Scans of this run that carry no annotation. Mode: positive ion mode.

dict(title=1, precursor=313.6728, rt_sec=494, peaks={104.1083: 0.16, 141.0736: 0.04, 149.0592: 0.08, 154.9422: 0.11, 158.0437: 0.06, 178.0540: 0.04, 180.9605: 0.06, 184.0724: 0.08, 226.2208: 0.05, 233.1297: 0.05, 243.9702: 0.04, 258.0403: 0.06, 262.0464: 0.04, 267.8750: 0.06, 276.8530: 0.07, 277.1532: 0.30, 277.9342: 0.07, 279.0710: 0.05, 279.2348: 0.06, 285.1616: 0.05, 286.1594: 0.13, 313.6742: 1.00})

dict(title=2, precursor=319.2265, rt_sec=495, peaks={80.9462: 0.05, 86.0972: 0.06, 142.0304: 0.05, 149.1022: 0.09, 156.9217: 0.06, 164.9838: 0.10, 174.9287: 0.06, 216.9561: 0.08, 245.0501: 0.07, 275.0141: 0.06, 277.0447: 0.06, 281.1352: 0.13, 281.9894: 0.06, 285.1418: 0.08, 290.2001: 0.09, 294.1511: 0.06, 295.1178: 0.06, 314.0227: 0.07, 317.1827: 0.09, 317.2041: 0.09, 317.3286: 0.09, 319.2245: 1.00})

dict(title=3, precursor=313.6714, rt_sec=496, peaks={112.9903: 0.09, 149.0128: 0.11, 149.0621: 0.12, 158.0350: 0.05, 167.0439: 0.06, 181.0303: 0.05, 184.0725: 0.19, 186.0722: 0.04, 216.9778: 0.07, 228.9764: 0.07, 250.9825: 0.04, 256.0038: 0.04, 257.0190: 0.05, 258.0469: 0.04, 267.8531: 0.05, 267.8711: 0.06, 269.1650: 0.05, 277.1525: 0.26, 285.1602: 0.04, 286.1605: 0.11, 293.6913: 0.08, 313.6737: 1.00})

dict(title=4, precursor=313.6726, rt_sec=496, peaks={86.0915: 0.05, 118.9274: 0.09, 136.9353: 0.07, 149.0613: 0.14, 168.0463: 0.05, 172.9492: 0.05, 177.0624: 0.05, 181.9648: 0.05, 184.0733: 0.10, 236.9911: 0.06, 239.0511: 0.13, 240.0974: 0.06, 240.2196: 0.05, 258.0499: 0.09, 267.8277: 0.06, 268.1496: 0.05, 277.1509: 0.17, 278.1611: 0.04, 286.1605: 0.10, 295.1990: 0.06, 297.1664: 0.05, 313.6722: 1.00})

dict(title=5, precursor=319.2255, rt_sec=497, peaks={86.0936: 0.14, 115.0327: 0.09, 135.1221: 0.07, 166.9857: 0.05, 184.0732: 0.06, 189.1480: 0.04, 204.9710: 0.05, 206.9731: 0.04, 228.9977: 0.07, 233.9494: 0.07, 245.9831: 0.05, 247.9926: 0.05, 251.1274: 0.05, 258.0611: 0.07, 274.0367: 0.09, 294.1414: 0.10, 295.1448: 0.06, 298.0237: 0.05, 301.2003: 0.12, 314.0379: 0.09, 317.3309: 0.06, 319.2230: 1.00})

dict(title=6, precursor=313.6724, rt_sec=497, peaks={81.0705: 0.13, 86.0948: 0.12, 112.9888: 0.20, 131.0033: 0.25, 136.9323: 0.23, 149.0097: 0.35, 149.0521: 0.22, 167.0254: 0.31, 184.0272: 0.13, 184.0764: 0.35, 212.0922: 0.12, 239.0559: 0.13, 254.9997: 0.18, 276.8135: 0.12, 277.1518: 0.91, 279.2330: 0.40, 284.7454: 0.14, 286.1598: 0.18, 288.3129: 0.12, 297.2373: 0.12, 297.3029: 0.12, 313.6711: 1.00})

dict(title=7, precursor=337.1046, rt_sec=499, peaks={131.0012: 0.15, 158.9273: 0.08, 160.1094: 0.09, 177.0196: 0.11, 178.1626: 0.09, 179.1156: 0.10, 201.7598: 0.08, 207.1014: 0.16, 221.0086: 0.11, 240.0875: 0.09, 247.0453: 0.08, 263.0043: 0.08, 270.9843: 0.14, 271.0213: 0.07, 275.2428: 0.11, 289.1424: 0.09, 293.1476: 0.11, 299.1775: 0.11, 316.0168: 0.12, 335.2353: 0.13, 335.3031: 0.10, 337.1038: 1.00})

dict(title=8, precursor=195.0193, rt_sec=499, peaks={97.1009: 0.39, 121.0020: 0.30, 135.0446: 1.00, 145.0196: 0.28, 157.0468: 0.34, 170.9798: 0.22})

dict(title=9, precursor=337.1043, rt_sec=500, peaks={87.0613: 0.14, 89.0646: 0.17, 123.0815: 0.14, 130.9993: 0.17, 148.9733: 0.11, 149.0156: 0.17, 157.1768: 0.15, 169.0062: 0.15, 193.1176: 0.11, 205.1092: 0.13, 207.1036: 0.12, 211.9957: 0.11, 239.0463: 0.16, 242.9899: 0.12, 247.1183: 0.13, 263.0109: 0.13, 270.9842: 0.12, 290.2190: 0.13, 297.1689: 0.12, 314.9193: 0.11, 335.1912: 0.13, 337.1038: 1.00})

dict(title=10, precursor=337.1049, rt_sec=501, peaks={115.0380: 0.09, 121.0329: 0.10, 163.9915: 0.09, 169.0177: 0.06, 187.0289: 0.07, 214.9551: 0.08, 223.9409: 0.07, 252.0763: 0.08, 252.9807: 0.09, 276.8808: 0.07, 289.1623: 0.11, 291.1073: 0.08, 293.8792: 0.08, 294.0575: 0.07, 301.1304: 0.08, 308.2183: 0.06, 314.1292: 0.07, 332.0760: 0.06, 335.1118: 0.06, 335.1599: 0.13, 335.2365: 0.10, 337.1091: 1.00})

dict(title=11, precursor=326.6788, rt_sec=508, peaks={95.0501: 0.48, 95.0879: 0.50, 124.9999: 0.83, 129.0652: 0.53, 145.0124: 0.40, 175.0636: 0.72, 184.0701: 0.40, 185.0326: 0.43, 216.9694: 0.75, 225.1699: 0.53, 240.0316: 0.45, 240.0983: 1.00, 244.0281: 0.42, 266.1128: 0.50, 271.2530: 0.43, 273.0064: 0.60, 280.8788: 0.47, 281.1643: 0.65, 301.1668: 0.45, 303.2932: 0.65, 309.2213: 0.87, 314.9490: 0.47})

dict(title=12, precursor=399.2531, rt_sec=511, peaks={127.0694: 0.15, 131.0044: 0.18, 149.0129: 0.16, 156.9106: 0.12, 167.0314: 0.17, 191.1093: 0.10, 199.1338: 0.10, 215.0161: 0.16, 271.2019: 0.11, 287.8707: 0.10, 290.9626: 0.12, 305.2500: 0.17, 305.9656: 0.16, 306.0517: 0.13, 330.2330: 0.10, 364.8909: 0.12, 377.0065: 0.12, 380.3158: 0.12, 381.1541: 0.14, 397.2469: 0.11, 397.2903: 0.16, 399.2591: 1.00})

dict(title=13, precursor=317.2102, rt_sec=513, peaks={93.0719: 0.16, 95.0880: 0.11, 115.0409: 0.10, 123.1155: 0.09, 139.1490: 0.09, 140.0742: 0.13, 149.0601: 0.27, 152.9552: 0.10, 189.0734: 0.11, 202.9790: 0.13, 216.9800: 0.15, 224.9357: 0.10, 240.9740: 0.17, 250.9403: 0.10, 259.0172: 0.10, 264.9418: 0.16, 281.1748: 0.10, 304.1754: 0.15, 305.6674: 0.15, 313.0249: 0.11, 315.2090: 0.11, 317.2143: 1.00})

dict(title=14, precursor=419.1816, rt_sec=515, peaks={121.0670: 0.11, 131.0042: 0.09, 137.1241: 0.07, 156.0686: 0.09, 169.0220: 0.09, 204.0581: 0.11, 210.0145: 0.07, 211.9873: 0.07, 217.0537: 0.09, 248.9456: 0.10, 261.1034: 0.07, 285.1172: 0.19, 297.8938: 0.07, 298.9336: 0.09, 341.1013: 0.10, 358.8253: 0.11, 359.2023: 0.10, 361.9675: 0.08, 362.6632: 0.08, 400.2784: 0.09, 410.0631: 0.09, 419.1800: 1.00})

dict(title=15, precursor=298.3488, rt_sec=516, peaks={79.0527: 0.06, 96.9870: 0.06, 121.0932: 0.07, 160.0288: 0.04, 175.0431: 0.06, 177.0098: 0.06, 186.2228: 0.08, 197.0558: 0.07, 208.9981: 0.08, 224.9403: 0.05, 231.9893: 0.06, 237.2199: 0.05, 242.2870: 0.04, 246.9467: 0.06, 252.9057: 0.05, 257.2596: 0.05, 260.9750: 0.05, 279.2335: 0.07, 282.2838: 0.05, 283.2451: 0.04, 295.0821: 0.04, 298.3485: 1.00})

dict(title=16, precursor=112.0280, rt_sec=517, peaks={84.0126: 0.08, 88.0059: 0.12, 90.0171: 0.05, 93.0203: 0.18, 97.0108: 0.26, 98.0075: 0.12, 99.0200: 0.11, 100.0150: 0.17, 101.0107: 0.06, 106.0146: 0.18, 107.0142: 0.12, 108.0116: 0.06, 108.0239: 0.05, 109.0182: 0.04, 110.0136: 0.12, 112.0282: 1.00})

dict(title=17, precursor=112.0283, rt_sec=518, peaks={78.9887: 0.03, 84.0129: 0.10, 84.0888: 0.03, 88.0049: 0.02, 89.0021: 0.07, 93.0200: 0.19, 97.0101: 0.26, 98.0068: 0.11, 99.0202: 0.11, 100.0079: 0.07, 101.9460: 0.03, 106.0129: 0.09, 107.0102: 0.06, 109.0206: 0.05, 110.0175: 0.08, 112.0287: 1.00})

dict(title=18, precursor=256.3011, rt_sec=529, peaks={82.0253: 0.07, 131.0068: 0.21, 137.9636: 0.07, 146.9938: 0.05, 149.0111: 0.15, 166.9764: 0.06, 167.0203: 0.18, 176.9990: 0.03, 184.9873: 0.14, 189.0418: 0.09, 194.9964: 0.09, 200.0872: 0.07, 202.9988: 0.10, 216.9990: 0.09, 223.0524: 0.28, 239.0357: 0.09, 239.1386: 0.05, 240.2718: 0.10, 247.1766: 0.06, 256.3021: 1.00})

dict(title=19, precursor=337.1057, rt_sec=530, peaks={131.0013: 0.08, 133.0884: 0.10, 151.0766: 0.07, 176.0089: 0.08, 219.1413: 0.06, 231.0990: 0.06, 236.9348: 0.08, 252.0076: 0.08, 256.1077: 0.06, 259.0271: 0.05, 280.9967: 0.06, 291.2089: 0.08, 296.8355: 0.07, 299.2289: 0.05, 299.9078: 0.05, 313.3784: 0.06, 319.2837: 0.06, 320.3262: 0.07, 335.1563: 0.07, 335.2140: 0.18, 335.2641: 0.06, 337.1039: 1.00})

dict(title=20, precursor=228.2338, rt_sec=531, peaks={75.0284: 0.09, 102.0923: 0.15, 112.9934: 0.08, 122.9171: 0.09, 125.0361: 0.09, 135.9687: 0.06, 144.1419: 0.09, 152.0721: 0.11, 158.9601: 0.09, 168.9790: 0.17, 179.0095: 0.05, 181.0155: 0.07, 184.9888: 0.05, 186.9508: 0.16, 187.0547: 0.07, 190.9683: 0.07, 211.1208: 0.08, 228.2332: 1.00})

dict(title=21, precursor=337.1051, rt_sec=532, peaks={111.0965: 0.13, 149.0308: 0.16, 151.0970: 0.14, 185.0148: 0.08, 194.0341: 0.13, 195.0204: 0.08, 204.9975: 0.09, 224.9380: 0.06, 244.9980: 0.07, 248.0007: 0.11, 248.0559: 0.07, 249.1306: 0.09, 252.9435: 0.05, 281.9771: 0.09, 293.2194: 0.08, 331.1689: 0.05, 331.2133: 0.09, 335.0521: 0.06, 335.1815: 0.05, 335.3140: 0.04, 337.1068: 1.00})

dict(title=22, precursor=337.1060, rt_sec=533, peaks={131.0005: 0.25, 138.9035: 0.07, 151.0106: 0.06, 151.0706: 0.05, 174.0172: 0.11, 201.9875: 0.07, 219.0149: 0.09, 219.9647: 0.10, 233.0065: 0.06, 247.0011: 0.07, 250.9593: 0.13, 256.0110: 0.18, 258.9190: 0.06, 259.0297: 0.11, 263.0042: 0.23, 277.1747: 0.06, 300.1739: 0.09, 312.1478: 0.06, 319.2210: 0.06, 319.2560: 0.07, 335.2145: 0.10, 337.1072: 1.00})

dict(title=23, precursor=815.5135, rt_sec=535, peaks={120.0802: 0.03, 133.0849: 0.03, 136.0759: 0.02, 149.0099: 0.02, 304.9306: 0.02, 317.1461: 0.02, 387.1667: 0.03, 466.2319: 0.02, 612.2305: 0.02, 618.5897: 0.03, 652.4575: 0.02, 674.4970: 0.02, 697.4646: 0.02, 706.6180: 0.03, 726.2185: 0.02, 728.0505: 0.02, 745.9639: 0.02, 768.0598: 0.02, 795.8212: 0.03, 811.5644: 0.06, 812.5585: 0.06, 815.5112: 1.00})

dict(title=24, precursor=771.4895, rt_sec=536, peaks={133.0836: 0.02, 183.0595: 0.02, 235.1102: 0.02, 271.1538: 0.02, 303.8716: 0.02, 352.0131: 0.02, 360.2574: 0.02, 404.8766: 0.02, 438.9731: 0.02, 523.7004: 0.02, 524.2783: 0.02, 543.9617: 0.02, 544.9174: 0.02, 565.8878: 0.02, 670.0594: 0.02, 685.3877: 0.05, 688.3595: 0.02, 712.0822: 0.02, 718.1565: 0.02, 767.5562: 0.03, 768.5405: 0.04, 771.4892: 1.00})

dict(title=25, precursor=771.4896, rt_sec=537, peaks={142.0608: 0.02, 186.0845: 0.04, 215.0878: 0.03, 233.1693: 0.02, 243.1185: 0.02, 247.2147: 0.02, 370.3954: 0.02, 441.3519: 0.02, 548.0862: 0.02, 561.1768: 0.02, 578.9652: 0.02, 646.0039: 0.03, 669.0438: 0.02, 675.8503: 0.02, 685.3884: 0.04, 686.3834: 0.04, 730.9455: 0.02, 737.9590: 0.02, 767.5399: 0.02, 768.4604: 0.02, 768.5347: 0.02, 771.4883: 1.00})

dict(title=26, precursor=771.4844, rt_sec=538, peaks={129.0989: 0.03, 147.0824: 0.02, 149.0140: 0.03, 219.1832: 0.03, 248.9397: 0.03, 293.9714: 0.02, 318.1598: 0.04, 401.7940: 0.02, 495.5261: 0.03, 559.3687: 0.03, 560.8752: 0.04, 622.2136: 0.02, 627.4612: 0.03, 642.8174: 0.03, 672.4299: 0.02, 685.3940: 0.03, 742.0691: 0.03, 753.4037: 0.04, 759.6730: 0.03, 767.5453: 0.03, 768.5316: 0.06, 771.4838: 1.00})

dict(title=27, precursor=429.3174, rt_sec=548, peaks={184.8855: 0.06, 219.8542: 0.05, 226.9696: 0.06, 241.9649: 0.06, 247.0784: 0.07, 255.0015: 0.06, 258.9149: 0.05, 278.0400: 0.05, 297.3361: 0.07, 301.9711: 0.06, 316.9566: 0.06, 333.9760: 0.06, 350.2821: 0.05, 352.9358: 0.11, 362.0971: 0.07, 364.6688: 0.06, 388.0391: 0.05, 407.1189: 0.06, 408.9617: 0.05, 427.2371: 0.06, 427.3072: 0.05, 429.3189: 1.00})

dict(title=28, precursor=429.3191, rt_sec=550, peaks={184.9748: 0.10, 250.1542: 0.09, 266.9751: 0.10, 268.9780: 0.07, 271.1168: 0.08, 289.0882: 0.11, 308.6759: 0.09, 326.0076: 0.06, 342.7202: 0.07, 349.9211: 0.07, 361.9363: 0.09, 368.0301: 0.11, 376.9783: 0.06, 392.8729: 0.08, 409.1685: 0.09, 409.2953: 0.07, 412.3299: 0.08, 413.2323: 0.07, 413.3394: 0.06, 427.2020: 0.06, 427.2522: 0.08, 429.3134: 1.00})

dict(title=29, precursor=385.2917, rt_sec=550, peaks={131.0830: 0.08, 143.0153: 0.09, 183.0508: 0.07, 203.0445: 0.07, 215.1843: 0.12, 257.9862: 0.07, 270.0363: 0.09, 274.9875: 0.07, 277.9029: 0.11, 278.9512: 0.08, 293.2256: 0.08, 294.9630: 0.09, 300.9609: 0.12, 316.9376: 0.11, 320.9577: 0.07, 330.3606: 0.08, 337.6838: 0.07, 349.4148: 0.11, 358.6706: 0.11, 359.8539: 0.08, 364.9912: 0.08, 385.2908: 1.00})

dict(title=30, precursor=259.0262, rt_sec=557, peaks={98.9737: 0.10, 109.1077: 0.14, 131.0020: 0.25, 149.0136: 0.32, 157.0084: 0.11, 167.0213: 0.26, 176.0137: 0.11, 179.9896: 0.21, 184.9897: 0.36, 186.9960: 0.16, 197.0916: 0.17, 203.0038: 0.18, 204.9955: 0.10, 210.1240: 0.11, 217.0554: 0.20, 223.0528: 1.00, 224.0484: 0.14, 225.9989: 0.14, 229.0537: 0.10, 243.0986: 0.13, 249.0788: 0.10, 259.0275: 0.85})

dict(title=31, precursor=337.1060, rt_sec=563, peaks={109.0264: 0.06, 121.0636: 0.06, 131.0017: 0.05, 175.1449: 0.06, 196.9092: 0.05, 204.9214: 0.04, 206.0104: 0.08, 210.9386: 0.08, 213.1596: 0.06, 221.9005: 0.11, 255.0452: 0.06, 259.9077: 0.05, 262.9186: 0.05, 286.9409: 0.05, 291.2419: 0.07, 294.8535: 0.10, 295.1140: 0.05, 297.0139: 0.05, 309.8694: 0.06, 327.1808: 0.05, 335.2629: 0.05, 337.1047: 1.00})

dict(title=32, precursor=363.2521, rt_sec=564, peaks={97.1005: 0.09, 175.1130: 0.12, 186.0710: 0.06, 213.8533: 0.08, 222.9456: 0.11, 239.0920: 0.10, 239.7637: 0.05, 278.0194: 0.07, 301.1950: 0.11, 301.2287: 0.14, 325.2496: 0.10, 343.7946: 0.09, 346.0251: 0.06, 361.2076: 0.13, 363.2481: 1.00})

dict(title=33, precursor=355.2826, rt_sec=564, peaks={85.0870: 0.10, 90.0577: 0.18, 129.0688: 0.12, 131.0856: 0.16, 147.0842: 0.18, 184.9428: 0.08, 223.0498: 0.10, 264.2567: 0.14, 269.3133: 0.14, 270.9475: 0.12, 282.9918: 0.10, 293.2065: 0.07, 295.2122: 0.09, 298.9826: 0.07, 309.1308: 0.09, 330.9714: 0.07, 331.2202: 0.07, 331.3131: 0.17, 332.3004: 0.08, 353.0586: 0.08, 353.3180: 0.08, 355.2852: 1.00})

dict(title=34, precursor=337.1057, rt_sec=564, peaks={109.1044: 0.20, 115.0314: 0.10, 115.9635: 0.10, 134.9436: 0.12, 144.9731: 0.11, 148.1250: 0.10, 166.9895: 0.12, 173.0296: 0.12, 188.9356: 0.13, 189.0243: 0.18, 195.1178: 0.12, 218.9336: 0.17, 224.0146: 0.17, 236.9418: 0.12, 263.8855: 0.10, 291.2198: 0.10, 308.9348: 0.21, 311.8524: 0.12, 321.2230: 0.14, 327.1260: 0.13, 335.2411: 0.11, 337.1042: 1.00})

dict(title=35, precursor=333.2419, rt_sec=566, peaks={89.0558: 0.06, 121.0961: 0.03, 149.0616: 0.06, 152.1005: 0.09, 166.9765: 0.05, 168.9833: 0.04, 183.9370: 0.08, 189.9932: 0.05, 200.8623: 0.06, 241.0805: 0.03, 244.9457: 0.08, 268.9394: 0.06, 297.0254: 0.09, 309.1913: 0.07, 315.2519: 0.04, 325.0411: 0.10, 331.2204: 0.18, 333.2450: 1.00})

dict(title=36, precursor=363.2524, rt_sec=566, peaks={114.9227: 0.10, 115.0646: 0.10, 121.0941: 0.08, 145.0811: 0.10, 156.9590: 0.11, 158.9097: 0.07, 162.0701: 0.12, 167.0254: 0.11, 169.9943: 0.08, 175.9759: 0.08, 195.1211: 0.08, 210.0588: 0.08, 218.8911: 0.10, 241.0877: 0.08, 244.0535: 0.08, 275.9338: 0.11, 289.0091: 0.07, 298.3281: 0.09, 319.2187: 0.09, 328.9518: 0.08, 341.2273: 0.12, 363.2513: 1.00})

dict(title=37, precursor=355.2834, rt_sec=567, peaks={77.0040: 0.05, 95.0159: 0.06, 129.0567: 0.07, 129.0767: 0.05, 147.0833: 0.06, 179.0321: 0.05, 188.1216: 0.05, 193.1098: 0.05, 195.0187: 0.06, 212.9395: 0.05, 223.0490: 0.05, 240.0012: 0.06, 278.9239: 0.06, 292.9570: 0.05, 300.9763: 0.05, 310.9047: 0.05, 313.2527: 0.06, 316.8908: 0.05, 317.9847: 0.05, 331.3132: 0.14, 332.3126: 0.07, 355.2818: 1.00})

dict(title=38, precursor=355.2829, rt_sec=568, peaks={77.0073: 0.05, 95.0113: 0.09, 95.0499: 0.05, 117.0722: 0.07, 127.0909: 0.07, 135.9941: 0.09, 177.1371: 0.05, 219.0705: 0.07, 227.9747: 0.06, 270.3178: 0.07, 277.9892: 0.08, 280.9177: 0.06, 296.0055: 0.08, 314.2395: 0.06, 314.6784: 0.08, 331.3106: 0.28, 332.9643: 0.05, 349.0580: 0.06, 349.3139: 0.05, 352.8757: 0.07, 353.0564: 0.05, 355.2818: 1.00})

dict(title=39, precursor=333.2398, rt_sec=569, peaks={134.0895: 0.04, 151.0944: 0.12, 161.0957: 0.04, 210.8273: 0.05, 221.8905: 0.05, 224.1346: 0.07, 226.9323: 0.04, 255.0335: 0.07, 255.2366: 0.06, 267.9898: 0.06, 270.9403: 0.05, 273.9820: 0.04, 295.0494: 0.04, 295.1925: 0.05, 309.1624: 0.04, 312.0451: 0.07, 322.6642: 0.08, 322.9826: 0.07, 327.8755: 0.04, 327.9343: 0.05, 331.2117: 0.04, 333.2376: 1.00})

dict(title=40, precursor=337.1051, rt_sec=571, peaks={81.0731: 0.13, 132.9991: 0.07, 139.1347: 0.09, 145.0164: 0.08, 165.0521: 0.08, 192.9207: 0.09, 200.9176: 0.07, 206.9794: 0.09, 230.9567: 0.09, 236.8936: 0.10, 246.9545: 0.13, 249.0152: 0.12, 251.1470: 0.07, 261.0108: 0.08, 264.9624: 0.10, 266.9485: 0.07, 281.9126: 0.07, 296.9137: 0.09, 298.8809: 0.09, 327.1030: 0.08, 335.0088: 0.09, 337.1031: 1.00})

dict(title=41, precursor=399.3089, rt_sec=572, peaks={115.9631: 0.05, 135.1094: 0.05, 161.0903: 0.07, 170.1114: 0.04, 227.9406: 0.11, 231.1220: 0.07, 231.9386: 0.05, 234.1922: 0.05, 237.2213: 0.05, 242.2884: 0.05, 250.0299: 0.06, 263.1459: 0.05, 265.1908: 0.05, 289.2175: 0.04, 296.9765: 0.05, 306.0202: 0.04, 306.8935: 0.04, 339.2084: 0.04, 358.9987: 0.05, 361.1394: 0.04, 377.0243: 0.05, 399.3087: 1.00})

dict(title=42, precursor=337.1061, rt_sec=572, peaks={107.0460: 0.09, 109.0988: 0.06, 131.0069: 0.08, 133.0536: 0.06, 171.1169: 0.04, 185.0107: 0.08, 202.9977: 0.05, 204.8813: 0.05, 215.0248: 0.05, 238.8827: 0.07, 247.0068: 0.05, 260.8521: 0.05, 266.9538: 0.13, 270.9769: 0.08, 275.9792: 0.08, 276.9284: 0.04, 287.9735: 0.04, 296.8995: 0.05, 316.7774: 0.05, 317.9539: 0.08, 318.0602: 0.06, 337.1054: 1.00})

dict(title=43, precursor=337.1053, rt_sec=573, peaks={115.0352: 0.10, 125.0195: 0.10, 169.0164: 0.08, 180.8674: 0.08, 184.9876: 0.11, 185.9988: 0.06, 197.1203: 0.08, 204.0082: 0.09, 208.9218: 0.08, 231.0049: 0.08, 236.9416: 0.09, 266.9464: 0.06, 275.0040: 0.11, 280.0594: 0.18, 293.8250: 0.05, 300.0732: 0.14, 308.8273: 0.10, 317.0413: 0.07, 318.9458: 0.08, 335.2722: 0.07, 337.1052: 1.00})

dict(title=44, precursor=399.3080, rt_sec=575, peaks={83.0487: 0.11, 115.0358: 0.13, 115.9635: 0.10, 117.9616: 0.14, 131.0649: 0.19, 169.9923: 0.10, 226.9695: 0.13, 239.1162: 0.13, 259.1758: 0.12, 274.1249: 0.14, 305.1566: 0.10, 305.9467: 0.10, 319.7146: 0.14, 328.9648: 0.10, 353.1933: 0.15, 356.1978: 0.13, 357.8441: 0.13, 377.0044: 0.10, 378.0070: 0.12, 381.2962: 0.20, 397.2891: 0.11, 399.3060: 1.00})

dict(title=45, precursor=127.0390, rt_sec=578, peaks={96.8943: 0.05, 108.0439: 0.11, 116.9537: 0.09, 116.9792: 0.13, 117.9643: 0.08, 118.9667: 0.08, 127.0401: 1.00})

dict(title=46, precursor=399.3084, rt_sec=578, peaks={85.0622: 0.03, 98.9808: 0.04, 121.1020: 0.03, 149.0145: 0.03, 164.9469: 0.03, 168.9824: 0.04, 172.0120: 0.03, 175.1133: 0.03, 246.9671: 0.03, 251.0977: 0.04, 257.2311: 0.05, 317.0433: 0.06, 332.0165: 0.03, 342.1755: 0.07, 343.1544: 0.04, 350.7221: 0.04, 351.8855: 0.04, 353.8261: 0.03, 356.9827: 0.03, 359.1913: 0.05, 397.3349: 0.03, 399.3076: 1.00})

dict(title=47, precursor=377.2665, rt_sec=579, peaks={83.0840: 0.04, 95.0837: 0.04, 131.0056: 0.04, 167.9847: 0.06, 170.1105: 0.05, 177.1127: 0.05, 186.9308: 0.02, 191.0364: 0.02, 195.1203: 0.17, 245.2293: 0.03, 269.2229: 0.02, 275.8492: 0.03, 287.2369: 0.03, 293.0913: 0.04, 300.9269: 0.04, 335.0336: 0.02, 337.0364: 0.03, 337.9967: 0.03, 339.2159: 0.03, 341.1732: 0.03, 345.3081: 0.03, 377.2703: 1.00})

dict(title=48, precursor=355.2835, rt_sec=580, peaks={75.0468: 0.07, 93.0384: 0.05, 115.0247: 0.05, 117.0706: 0.05, 139.1507: 0.05, 147.0833: 0.06, 179.1782: 0.09, 189.1660: 0.08, 198.1116: 0.05, 203.0084: 0.06, 216.9370: 0.10, 245.2263: 0.19, 263.2252: 0.12, 280.9369: 0.05, 281.2281: 0.05, 311.9532: 0.08, 331.3033: 0.23, 336.2399: 0.07, 337.2792: 0.09, 344.8863: 0.05, 353.2739: 0.15, 355.2814: 1.00})

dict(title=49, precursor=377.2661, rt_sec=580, peaks={113.0777: 0.08, 133.0865: 0.13, 176.9359: 0.10, 189.0103: 0.07, 195.1274: 0.10, 196.1223: 0.12, 203.1760: 0.11, 216.1047: 0.20, 234.2386: 0.20, 235.9226: 0.10, 257.9599: 0.07, 265.0558: 0.08, 269.2297: 0.10, 276.0835: 0.13, 278.9496: 0.07, 288.8871: 0.12, 316.8806: 0.14, 320.1467: 0.07, 341.1780: 0.11, 374.7600: 0.12, 375.2558: 0.09, 377.2703: 1.00})

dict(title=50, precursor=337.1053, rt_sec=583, peaks={157.0201: 0.13, 164.9972: 0.08, 167.0103: 0.09, 185.0089: 0.13, 186.0198: 0.09, 189.0065: 0.10, 193.0622: 0.11, 205.0228: 0.08, 209.0162: 0.08, 212.0229: 0.09, 213.0007: 0.07, 224.0031: 0.10, 266.9595: 0.10, 279.0833: 0.13, 280.2186: 0.09, 294.9080: 0.15, 314.8061: 0.13, 322.9874: 0.07, 335.1460: 0.43, 335.2245: 0.12, 335.2718: 0.24, 337.1060: 1.00})

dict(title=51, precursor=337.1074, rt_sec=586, peaks={131.0022: 0.07, 158.9914: 0.08, 166.9904: 0.06, 181.1165: 0.07, 185.0120: 0.19, 189.0043: 0.18, 190.9996: 0.08, 199.0242: 0.08, 200.9171: 0.08, 205.1189: 0.08, 237.0452: 0.06, 238.0498: 0.08, 241.9329: 0.07, 247.0035: 0.08, 262.9993: 0.09, 294.9019: 0.07, 295.9176: 0.08, 296.8981: 0.13, 335.1512: 0.30, 335.2045: 0.11, 335.2503: 0.11, 337.1068: 1.00})

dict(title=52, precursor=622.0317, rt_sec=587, peaks={185.9503: 0.04, 202.9843: 0.03, 208.9326: 0.03, 225.9752: 0.03, 269.9391: 0.03, 274.9333: 0.06, 305.2360: 0.03, 322.9883: 0.03, 351.9714: 0.03, 373.9776: 0.03, 413.9755: 0.07, 448.1672: 0.03, 477.9914: 0.12, 504.6858: 0.05, 512.7496: 0.03, 526.3678: 0.03, 540.0007: 0.11, 558.0193: 0.03, 573.3533: 0.03, 574.3848: 0.03, 579.0472: 0.03, 622.0278: 1.00})

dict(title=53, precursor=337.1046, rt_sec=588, peaks={125.0219: 0.12, 139.0325: 0.11, 149.0137: 0.19, 157.0131: 0.14, 169.0213: 0.14, 189.0079: 0.18, 191.0072: 0.11, 191.8627: 0.11, 201.0046: 0.12, 203.0224: 0.16, 218.8646: 0.13, 227.0327: 0.12, 228.0413: 0.19, 237.0421: 0.12, 249.8759: 0.11, 274.1131: 0.12, 286.9907: 0.13, 291.0182: 0.16, 298.9683: 0.11, 303.1375: 0.11, 323.9328: 0.14, 337.1049: 1.00})

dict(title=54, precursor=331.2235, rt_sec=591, peaks={131.0850: 0.08, 151.9397: 0.09, 167.9126: 0.07, 169.0109: 0.07, 230.9460: 0.06, 231.8899: 0.10, 234.9211: 0.10, 236.9562: 0.12, 242.8720: 0.08, 263.0880: 0.05, 268.9185: 0.07, 278.9261: 0.08, 289.9256: 0.07, 303.1077: 0.10, 307.9701: 0.07, 308.8948: 0.07, 309.8923: 0.13, 329.1554: 0.15, 329.2448: 0.08, 331.2274: 1.00})

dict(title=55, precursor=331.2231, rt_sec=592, peaks={79.0552: 0.07, 95.0815: 0.07, 119.0326: 0.10, 133.9785: 0.05, 162.9069: 0.06, 169.9863: 0.08, 180.8960: 0.05, 182.9080: 0.07, 201.8887: 0.06, 209.9216: 0.05, 216.9369: 0.06, 247.1043: 0.05, 260.8658: 0.06, 263.8783: 0.06, 267.8624: 0.07, 275.8452: 0.10, 279.0049: 0.06, 286.9786: 0.06, 295.0332: 0.07, 297.0139: 0.10, 324.8115: 0.06, 331.2271: 1.00})

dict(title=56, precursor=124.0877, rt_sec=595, peaks={96.0464: 0.37, 100.0348: 0.37, 102.9723: 0.36, 114.0208: 0.59, 116.9703: 0.19, 124.0874: 1.00})

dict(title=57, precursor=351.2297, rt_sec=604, peaks={95.0484: 0.03, 95.0882: 0.04, 105.0697: 0.03, 119.0149: 0.03, 134.1041: 0.03, 154.0278: 0.03, 155.0875: 0.04, 214.8704: 0.03, 217.0602: 0.03, 223.1352: 0.03, 224.0583: 0.04, 249.0810: 0.03, 257.1103: 0.03, 270.1804: 0.03, 283.1164: 0.04, 291.1241: 0.03, 303.1281: 0.03, 310.2421: 0.04, 349.1311: 0.04, 349.2139: 0.04, 349.2468: 0.03, 351.2260: 1.00})

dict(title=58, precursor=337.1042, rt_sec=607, peaks={89.0624: 0.11, 116.0387: 0.07, 157.1022: 0.09, 182.9074: 0.09, 184.9281: 0.09, 192.8789: 0.12, 228.0621: 0.08, 233.8966: 0.09, 249.0388: 0.15, 261.0272: 0.08, 262.8732: 0.10, 266.9469: 0.13, 274.9309: 0.09, 277.8764: 0.15, 294.1212: 0.16, 311.1879: 0.09, 315.9140: 0.07, 316.1217: 0.11, 319.2263: 0.08, 326.9243: 0.08, 335.1821: 0.10, 337.1042: 1.00})

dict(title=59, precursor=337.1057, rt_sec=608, peaks={93.0456: 0.10, 126.0295: 0.06, 135.1179: 0.04, 139.0362: 0.09, 162.9062: 0.07, 224.0857: 0.06, 249.8878: 0.06, 255.0938: 0.06, 260.0477: 0.06, 266.0002: 0.06, 274.9399: 0.07, 294.8987: 0.03, 297.0545: 0.05, 300.9375: 0.11, 310.9129: 0.04, 321.9637: 0.09, 333.1715: 0.04, 335.1131: 0.04, 335.2191: 0.09, 335.2521: 0.05, 337.1060: 1.00})

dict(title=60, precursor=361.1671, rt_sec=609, peaks={140.9847: 0.36, 141.0678: 0.13, 157.0152: 0.20, 169.0162: 0.17, 170.9985: 0.15, 179.0120: 0.12, 181.0111: 0.14, 185.0070: 0.17, 189.0066: 0.19, 195.0267: 0.12, 201.0035: 0.12, 203.0200: 0.22, 205.0185: 0.14, 210.9996: 0.20, 211.0296: 0.30, 215.0190: 0.25, 220.8696: 0.12, 225.0372: 0.14, 241.0407: 0.13, 284.9127: 0.14, 359.1719: 0.17, 361.1682: 1.00})

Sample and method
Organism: Mus musculus
Mass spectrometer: maXis
Title: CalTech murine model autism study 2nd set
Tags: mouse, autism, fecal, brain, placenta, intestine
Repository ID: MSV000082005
